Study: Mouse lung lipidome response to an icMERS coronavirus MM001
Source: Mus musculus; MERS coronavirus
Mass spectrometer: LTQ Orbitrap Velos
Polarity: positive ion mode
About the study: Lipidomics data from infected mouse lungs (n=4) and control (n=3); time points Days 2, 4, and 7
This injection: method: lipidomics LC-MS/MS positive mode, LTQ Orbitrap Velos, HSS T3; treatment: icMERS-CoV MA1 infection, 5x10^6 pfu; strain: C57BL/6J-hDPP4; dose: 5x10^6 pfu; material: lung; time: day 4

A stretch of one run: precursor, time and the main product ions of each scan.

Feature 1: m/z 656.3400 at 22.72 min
133.0860, 19
177.1110, 9
184.0730, 100
255.2313, 11
291.2286, 9
298.0789, 13
376.2587, 17
377.2625, 19
515.3727, 29
525.1683, 12
583.2542, 10
597.3072, 25
611.4269, 10
638.3727, 10

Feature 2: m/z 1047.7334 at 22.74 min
506.5077, 12
524.4903, 100
538.5127, 8
707.5537, 10

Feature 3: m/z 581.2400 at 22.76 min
239.0470, 2
337.0240, 9
393.0871, 21
394.0904, 2
469.1182, 9
525.1798, 60
526.1836, 10
581.2430, 100

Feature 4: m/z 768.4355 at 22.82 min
184.0980, 22
627.6984, 35
644.5760, 5
650.5958, 6
670.6422, 5
708.5966, 8
709.5187, 100
710.6390, 15
722.7079, 5
732.5664, 8
736.5583, 20
750.6067, 65
751.5642, 18
759.3986, 5

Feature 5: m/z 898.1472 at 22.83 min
340.0049, 11
524.1341, 100
524.7624, 5
542.1156, 5
839.5707, 6
879.6436, 6
880.9595, 18

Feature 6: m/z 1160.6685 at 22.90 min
546.4163, 15
582.4114, 12
767.0691, 21
829.9734, 14
837.9606, 11
1032.0145, 12
1033.8560, 14
1044.9264, 14
1059.0100, 20
1092.9731, 17
1099.8909, 17
1101.8098, 15
1142.7946, 100
1143.4391, 11

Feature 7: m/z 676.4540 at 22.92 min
184.0961, 100
184.9414, 3
617.5117, 4
657.5842, 3
658.5822, 18

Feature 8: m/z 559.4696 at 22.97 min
261.3044, 4
279.2252, 16
297.0024, 7
461.4398, 9
475.4425, 6
489.5484, 4
499.5871, 5
500.3988, 12
501.3893, 21
505.4883, 5
523.5111, 20
524.4636, 7
541.4655, 100
542.4819, 36

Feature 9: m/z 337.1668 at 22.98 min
171.0413, 30
185.0648, 31
199.0202, 26
211.0854, 33
225.0844, 89
235.2343, 13
239.1305, 100
253.1125, 35
267.1270, 22
281.1357, 13
318.3893, 14
319.3503, 96
333.1876, 17
335.2625, 51

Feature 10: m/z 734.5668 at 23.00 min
184.1206, 100
185.1266, 5
674.6160, 6
675.5530, 14
702.6810, 5
716.6224, 16
717.6482, 6

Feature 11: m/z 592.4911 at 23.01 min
184.0755, 50
296.2587, 10
341.4105, 9
364.3021, 45
390.4111, 15
391.3947, 9
392.3723, 18
451.4982, 21
452.7664, 10
532.4697, 10
533.4208, 18
534.4404, 19
574.5333, 100
575.5302, 47

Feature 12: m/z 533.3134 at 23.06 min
391.4244, 16
392.4348, 81
457.5450, 9
471.6925, 6
472.5021, 7
473.4495, 27
474.4372, 22
475.5147, 8
489.1518, 6
497.5436, 7
514.5710, 11
515.5699, 100
516.4930, 16
524.4277, 12

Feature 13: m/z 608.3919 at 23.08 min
184.0538, 100
467.4364, 6
590.5494, 22
591.4946, 3

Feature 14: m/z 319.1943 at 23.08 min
95.0855, 1
109.1012, 1
121.1014, 1
123.1169, 1
301.2145, 1
319.1941, 100

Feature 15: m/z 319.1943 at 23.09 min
151.0230, 5
163.1696, 5
165.1622, 5
179.1171, 7
205.2203, 6
221.1201, 8
235.2239, 8
263.1800, 10
273.2408, 7
277.2252, 8
283.3004, 9
291.2747, 7
301.2386, 100
302.2170, 9

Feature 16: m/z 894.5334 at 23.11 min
184.0314, 14
496.3867, 6
594.5035, 17
640.5827, 5
644.6310, 5
662.5146, 100
676.5607, 13
734.5227, 71
748.6019, 7
778.5990, 18
834.6708, 9
835.6136, 52
858.7401, 8
876.6768, 51

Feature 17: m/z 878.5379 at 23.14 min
184.0268, 19
478.4078, 27
594.5059, 13
662.5365, 41
688.6370, 24
706.5507, 22
718.5560, 100
732.6002, 25
734.5602, 35
760.5983, 14
778.5883, 19
819.5990, 28
842.6608, 16
860.6925, 92

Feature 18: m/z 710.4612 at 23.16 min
146.9817, 7
184.0732, 68
527.3703, 100
651.3632, 35
710.4693, 5

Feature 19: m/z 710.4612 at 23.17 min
651.5516, 42
660.6030, 100
692.6270, 13

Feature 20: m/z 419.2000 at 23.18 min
117.0891, 10
193.1723, 5
221.1646, 12
297.2639, 32
298.2576, 4
299.3626, 5
307.1852, 3
345.2447, 25
359.2780, 4
363.2385, 95
401.3558, 100
402.4525, 5

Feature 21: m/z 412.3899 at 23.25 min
354.4224, 5
376.4354, 100
394.4135, 17
395.3829, 9

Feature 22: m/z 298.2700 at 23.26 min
194.1234, 3
238.1696, 4
239.3034, 4
263.2772, 7
280.2391, 100
281.2392, 13

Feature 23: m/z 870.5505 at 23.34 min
184.0626, 8
685.7170, 3
782.5804, 7
811.6157, 31
816.6982, 3
818.6775, 3
834.6775, 16
836.6752, 8
852.6984, 100

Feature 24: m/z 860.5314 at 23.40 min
184.0359, 13
478.4070, 4
580.3903, 32
675.7311, 12
688.5403, 6
700.5503, 7
742.5964, 5
772.5660, 14
801.6292, 19
824.6392, 15
826.7159, 6
828.6418, 5
842.6573, 100
843.4648, 8

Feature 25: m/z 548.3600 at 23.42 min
341.3509, 4
487.3428, 3
488.4203, 37
489.3844, 100
530.4661, 8

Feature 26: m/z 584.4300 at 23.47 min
371.3497, 4
461.4619, 5
525.5245, 16
526.5154, 100
552.4900, 5
566.5038, 7
567.5400, 11

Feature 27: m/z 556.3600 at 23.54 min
184.0578, 21
371.3524, 6
415.4698, 5
482.3324, 4
497.3596, 5
498.4769, 3
506.4564, 20
507.4644, 9
521.5746, 3
524.5331, 5
538.4380, 100
539.4679, 32
547.1831, 41
547.9308, 15

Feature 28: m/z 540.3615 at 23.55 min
104.1070, 60
133.0857, 9
184.0731, 100
185.0778, 3
198.0889, 5
481.3078, 5
522.3605, 4
540.3609, 20

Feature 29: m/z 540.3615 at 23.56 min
198.2017, 4
327.2979, 20
442.5405, 4
482.4156, 10
496.7403, 6
497.5342, 3
505.5830, 4
507.3102, 5
522.4758, 53
523.4490, 100
524.0566, 3

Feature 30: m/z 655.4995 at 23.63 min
104.1070, 72
184.0731, 100
258.1096, 3
506.3600, 16
524.3705, 77
